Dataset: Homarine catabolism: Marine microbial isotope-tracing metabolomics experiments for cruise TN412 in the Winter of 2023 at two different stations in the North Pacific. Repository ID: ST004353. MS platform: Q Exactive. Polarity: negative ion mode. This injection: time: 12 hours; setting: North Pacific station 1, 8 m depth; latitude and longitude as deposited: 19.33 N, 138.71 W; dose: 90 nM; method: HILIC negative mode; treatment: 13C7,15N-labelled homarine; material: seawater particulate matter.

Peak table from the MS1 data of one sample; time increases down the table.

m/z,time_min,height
108.901,10.50,1.6e5
330.919,10.50,1.3e5
312.909,10.50,1.0e5
242.104,10.50,7.4e4
150.886,10.50,7.2e4
116.892,10.50,6.3e4
130.995,10.50,6.0e4
152.883,10.50,5.6e4
258.921,10.50,5.4e4
162.842,10.50,4.9e4
288.909,10.50,4.2e4
329.923,10.50,3.7e4
205.075,10.50,2.6e4
159.066,10.50,2.4e4
169.098,10.52,1.4e5
196.065,10.52,1.4e5
128.998,10.52,1.0e5
132.029,10.52,6.5e4
114.895,10.52,5.8e4
188.092,10.52,5.5e4
157.908,10.52,4.8e4
167.091,10.52,4.3e4
127.050,10.52,4.3e4
107.035,10.52,3.8e4
227.023,10.52,3.7e4
135.044,10.52,3.1e4
132.056,10.52,3.1e4
219.030,10.52,2.4e4
206.983,10.52,2.3e4
112.895,10.52,2.3e4
248.054,10.53,1.4e5
247.082,10.53,7.4e4
225.026,10.53,4.7e4
223.029,10.53,4.4e4
284.775,10.53,4.0e4
165.091,10.53,2.5e4
361.975,10.53,2.4e4
208.845,10.53,2.4e4
95.975,10.55,8.8e4
275.078,10.55,5.8e4
